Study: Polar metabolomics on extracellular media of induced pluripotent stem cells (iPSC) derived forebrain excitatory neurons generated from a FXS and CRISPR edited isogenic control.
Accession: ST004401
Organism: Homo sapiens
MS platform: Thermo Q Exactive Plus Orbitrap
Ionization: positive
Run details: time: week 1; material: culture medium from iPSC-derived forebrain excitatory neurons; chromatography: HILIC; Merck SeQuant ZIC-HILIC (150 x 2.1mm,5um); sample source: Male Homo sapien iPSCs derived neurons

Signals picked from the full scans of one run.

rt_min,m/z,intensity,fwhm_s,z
6.09,164.082,6.1e4,26,-
6.09,216.123,4.8e4,14,-
6.09,93.045,4.7e4,7,-
6.09,233.036,4.0e4,7,-
6.11,198.080,1.7e5,52,-
6.11,223.075,1.5e5,43,-
6.11,226.107,1.2e5,33,-
6.11,279.159,1.1e5,40,-
6.11,138.066,1.1e5,36,-
6.11,138.055,1.1e5,22,-
6.11,428.149,1.1e5,26,-
6.11,125.082,1.1e5,40,-
6.11,215.082,1.0e5,27,-
6.11,151.087,9.1e4,35,-
6.11,99.092,8.7e4,35,-
6.11,217.061,7.2e4,23,-
6.11,167.082,6.7e4,20,-
6.11,324.103,6.6e4,12,-
6.11,155.154,6.6e4,26,-
6.11,234.185,6.1e4,23,-
6.11,133.080,4.8e4,20,-
6.13,156.991,1.5e5,40,-
6.13,175.087,1.5e5,33,-
6.13,369.216,1.3e5,24,-
6.13,160.097,1.2e5,19,-
6.13,166.053,6.6e4,19,-
6.13,164.128,4.8e4,23,-
6.16,112.051,2.5e5,20,-
6.16,193.134,2.5e5,57,-
6.16,183.092,2.4e5,29,-
6.16,365.207,1.1e5,37,-
6.16,196.097,8.7e4,19,-
6.16,261.031,6.5e4,27,-
6.16,159.149,6.4e4,23,-
6.16,175.144,5.9e4,29,-
6.16,428.275,5.8e4,19,-
6.16,174.055,4.9e4,17,-
6.16,107.049,4.9e4,13,-
6.16,165.114,4.7e4,20,-
6.16,112.059,4.2e4,19,-
6.16,166.064,3.6e4,10,-
6.18,110.072,3.5e5,40,-
6.18,182.085,3.2e5,59,-
6.18,157.076,2.7e5,29,-
6.18,266.074,1.4e5,13,-
6.18,195.121,1.3e5,35,-
6.18,200.128,1.0e5,16,-
6.18,187.108,9.9e4,23,-
6.18,150.077,9.8e4,37,-
6.18,87.056,9.3e4,23,-
6.18,184.072,9.2e4,13,-
6.18,124.041,7.8e4,9,-
6.18,245.057,6.4e4,22,-
6.18,220.119,5.2e4,17,-
6.18,176.066,5.0e4,25,-
6.18,201.160,4.5e4,13,-
6.21,144.982,4.3e5,37,-
6.21,137.082,1.4e5,39,-
6.21,160.061,9.7e4,12,-
6.21,212.105,9.6e4,12,-
6.21,210.134,7.4e4,30,-
6.21,128.107,5.9e4,23,-
6.21,416.373,5.7e4,16,-
6.21,175.119,5.2e4,26,-
6.21,323.062,5.1e4,14,-
6.21,197.129,4.2e4,13,-
6.23,131.086,3.6e5,49,-
6.23,216.066,1.7e5,25,-
6.23,114.066,1.4e5,42,-
6.23,405.200,8.9e4,19,-
6.23,158.986,7.8e4,30,-
6.23,181.097,5.0e4,12,-
6.23,157.061,4.9e4,15,-
6.23,91.095,4.3e4,19,-
6.23,177.102,3.7e4,17,-
6.23,183.161,3.1e4,10,-
6.25,149.023,2.8e5,35,-
6.25,84.081,1.5e5,64,-
6.25,141.066,1.5e5,32,-
6.25,232.040,1.1e5,30,-
6.25,141.051,1.0e5,29,-
6.25,126.055,8.2e4,23,-
6.25,158.081,3.6e4,9,-
6.28,128.954,4.1e5,15,-
6.28,173.071,1.4e5,25,-
6.28,129.066,1.3e5,37,-
6.28,252.049,1.2e5,22,-
6.28,172.097,1.2e5,33,-
6.28,166.098,8.5e4,27,-
6.28,236.149,7.6e4,10,-
6.28,212.033,6.6e4,13,-
6.28,229.097,6.2e4,23,-
6.28,137.071,5.1e4,17,-
6.28,105.066,4.6e4,20,-
6.28,149.096,4.3e4,10,-
6.28,258.065,4.1e4,14,-
6.30,176.092,4.3e5,16,-
6.30,162.113,3.9e5,16,-
6.30,115.123,3.9e5,33,-
6.30,109.076,2.6e5,56,-
6.30,168.138,2.6e5,43,-
6.30,75.100,2.5e5,45,-
6.30,158.096,2.2e5,62,-
6.30,146.980,2.1e5,32,-
6.30,143.082,1.7e5,39,-
6.30,76.076,1.4e5,47,-
6.30,152.057,1.4e5,10,-
6.30,102.092,1.3e5,46,-
6.30,220.133,9.6e4,29,-
6.30,170.081,7.9e4,14,-
6.30,122.081,7.6e4,22,-
6.30,168.113,7.2e4,26,-
6.30,329.064,5.7e4,16,-
6.30,284.197,5.4e4,22,-
6.30,193.118,5.3e4,14,-
6.30,227.139,4.5e4,10,-
6.30,153.066,4.2e4,13,-
6.30,144.993,4.1e4,9,-
6.30,101.060,3.6e4,9,-
6.33,294.599,4.4e5,13,2
6.33,190.051,3.4e5,32,-
6.33,588.190,2.9e5,14,1
6.33,186.113,2.6e5,27,-
6.33,206.025,2.4e5,37,-
6.33,86.061,2.2e5,52,-
6.33,220.040,1.6e5,10,-
6.33,204.066,1.3e5,22,-
6.33,163.112,8.0e4,32,-
6.33,283.122,6.5e4,29,-
6.33,154.134,5.2e4,13,-
6.33,97.040,5.2e4,16,-
6.33,120.066,5.2e4,27,-
6.33,259.190,4.8e4,9,-
6.33,239.149,4.4e4,9,-
6.35,145.134,3.8e5,40,-
6.35,83.061,3.4e5,47,-
6.35,123.056,3.2e5,37,-
6.35,202.180,2.3e5,53,-
6.35,152.057,2.1e5,14,-
6.35,199.087,1.7e5,27,-
6.35,122.072,1.6e5,37,-
6.35,126.066,1.6e5,43,-
6.35,85.077,1.5e5,46,-
6.35,212.106,1.4e5,12,-
6.35,145.076,1.2e5,29,-
6.35,151.098,1.0e5,43,-
6.35,152.082,1.0e5,27,-
6.35,101.071,1.0e5,45,-
6.35,189.123,9.3e4,13,-
6.35,179.093,8.9e4,23,-
6.35,221.075,8.5e4,7,-
6.35,150.103,7.9e4,29,-
6.35,212.128,7.8e4,29,-
6.35,144.928,7.6e4,16,-
6.35,143.118,7.4e4,26,-
6.35,131.061,7.3e4,32,-
6.35,124.042,6.8e4,9,-
6.35,165.102,6.8e4,26,-
6.35,167.154,6.7e4,23,-
6.35,149.071,6.6e4,26,-
6.35,139.098,6.2e4,10,-
6.35,268.104,6.1e4,20,-
6.35,130.098,6.1e4,22,-
6.35,181.108,5.8e4,22,-
6.35,142.098,5.3e4,10,-
6.35,166.123,5.2e4,20,-
6.35,193.108,5.0e4,20,-
6.35,282.120,4.8e4,13,-
6.35,100.051,4.6e4,25,-
6.37,198.112,9.8e4,36,-
6.37,154.097,8.8e4,37,-
6.37,237.052,8.1e4,6,-
6.37,202.043,6.2e4,16,-
6.37,100.040,5.6e4,20,-
6.37,165.077,4.6e4,22,-
6.40,130.086,4.4e5,26,-
6.40,140.082,2.2e5,39,-
6.40,99.056,2.0e5,43,-
6.40,277.199,1.8e5,40,-
6.40,163.098,1.1e5,35,-
6.40,180.102,8.8e4,35,-
6.40,400.244,8.6e4,16,-
6.40,148.087,8.2e4,30,-
6.40,103.087,6.4e4,23,-
6.40,142.123,6.2e4,27,-
6.42,174.039,2.9e5,12,-
6.42,228.086,1.2e5,13,-
6.42,161.096,1.1e5,40,-
6.42,169.072,1.1e5,39,-
6.42,128.082,9.7e4,19,-
6.42,188.128,8.8e4,27,-
6.42,169.134,8.1e4,32,-
6.42,170.092,8.1e4,10,-
6.42,373.138,8.1e4,16,-
6.42,356.185,6.9e4,14,-
6.42,89.108,6.7e4,35,-
6.42,108.069,5.9e4,25,-
6.42,177.114,5.1e4,20,-
6.42,245.150,4.7e4,10,-
6.42,131.082,4.5e4,26,-
